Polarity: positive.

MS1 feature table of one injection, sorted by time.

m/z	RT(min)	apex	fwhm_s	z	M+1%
311.001	4.80	2.9e4	21	-	-
236.184	4.80	2.9e4	54	-	-
380.032	4.80	1.1e4	24	-	-
307.989	4.80	5.1e3	16	-	-
984.313	4.80	3.7e3	12	-	-
378.040	4.80	3.6e3	27	-	-
608.274	4.80	3.4e3	29	-	-
203.096	4.80	2.9e3	25	-	-
811.343	4.80	2.4e3	35	-	-
819.401	4.80	2.4e3	14	-	-
154.002	4.80	2.0e3	34	-	-
236.186	4.83	2.4e3	19	-	-
1123.050	4.94	1.9e3	18	-	-
380.039	4.94	1.3e3	17	-	-
265.954	5.00	1.3e4	17	-	-
235.186	5.00	2.0e3	25	-	-
1123.794	5.03	2.3e3	36	-	-
1119.768	5.03	1.3e3	15	-	-
405.204	5.06	2.4e3	33	-	-
1140.573	5.06	1.7e3	19	-	-
1218.647	5.06	1.5e3	31	-	-
1218.469	5.11	2.5e3	13	-	-
1101.558	5.11	2.3e3	41	-	-
311.001	5.13	2.2e4	15	-	-
380.032	5.13	1.4e4	27	-	-
378.031	5.13	5.7e3	31	-	-
153.998	5.13	4.0e3	21	-	-
154.999	5.13	3.4e3	8	-	-
550.852	5.13	3.3e3	36	-	-
1102.772	5.13	3.0e3	68	-	-
1103.640	5.13	2.2e3	31	-	-
280.005	5.13	1.5e3	27	-	-
305.148	5.13	1.5e3	23	-	-
203.089	5.16	1.5e3	9	-	-
223.558	5.19	2.7e3	15	-	-
1126.045	5.33	5.7e3	22	-	-
550.836	5.33	3.4e3	14	-	-
818.396	5.33	3.2e3	39	-	-
309.004	5.36	3.5e4	36	-	-
265.954	5.36	2.5e4	49	-	-
811.902	5.36	7.0e3	17	-	-
540.946	5.36	6.5e3	20	-	-
1080.888	5.36	5.8e3	31	-	-
308.997	5.36	4.9e3	14	-	-
307.989	5.36	4.8e3	32	-	-
984.312	5.36	3.3e3	24	-	-
267.946	5.36	2.3e3	43	-	-
405.187	5.36	2.0e3	36	-	-
1081.219	5.39	2.8e3	15	-	-
311.001	5.42	2.7e4	25	-	-
309.005	5.42	2.1e4	18	-	-
1124.722	5.42	1.0e4	82	-	-
1217.465	5.42	3.1e3	58	-	-
203.096	5.42	2.8e3	32	-	-
309.986	5.42	2.6e3	20	-	-
380.032	5.45	1.1e4	12	1	37
834.910	5.45	7.7e3	9	-	-
379.038	5.45	6.3e3	33	-	-
313.992	5.45	5.0e3	32	-	-
153.998	5.45	4.5e3	29	-	-
1118.650	5.45	3.3e3	33	1	55
223.557	5.45	3.3e3	20	-	-
117.589	5.45	3.1e3	24	-	-
818.369	5.45	2.9e3	19	2	72
1279.557	5.45	2.8e3	27	-	-
312.991	5.45	2.0e3	15	-	-
236.182	5.48	5.9e3	35	-	-
821.391	5.48	5.0e3	22	-	-
1220.565	5.59	3.4e3	41	-	-
829.891	5.59	2.7e3	16	-	-
818.871	5.59	2.1e3	20	-	-
311.999	5.62	4.1e3	13	-	-
269.948	5.62	4.1e3	5	-	-
818.397	5.62	3.1e3	16	-	-
188.019	5.62	2.1e3	20	-	-
843.401	5.62	1.5e3	17	-	-
311.001	5.64	2.8e4	13	-	-
267.951	5.64	2.2e4	56	-	-
380.032	5.64	1.3e4	7	-	-
819.417	5.64	8.0e3	7	-	-
1102.637	5.64	5.5e3	76	-	-
154.001	5.64	5.0e3	12	-	-
405.452	5.64	4.5e3	9	-	-
550.828	5.64	3.1e3	29	-	-
304.629	5.64	2.8e3	35	-	-
155.000	5.64	2.4e3	42	-	-
1217.606	5.64	2.3e3	60	-	-
305.148	5.64	2.3e3	17	-	-
405.218	5.64	2.0e3	39	-	-
310.007	5.64	1.9e3	20	-	-
378.040	5.67	4.0e3	64	-	-
380.032	5.73	1.1e4	16	-	-
1123.793	5.73	2.5e3	34	-	-
611.310	5.73	1.2e3	25	-	-
609.238	5.78	1.6e4	25	-	-
1101.633	5.78	9.0e3	72	-	-
810.340	5.78	7.8e3	21	2	83
405.215	5.78	2.2e3	12	-	-
203.089	5.78	2.0e3	26	-	-
1118.766	5.78	1.6e3	18	-	-
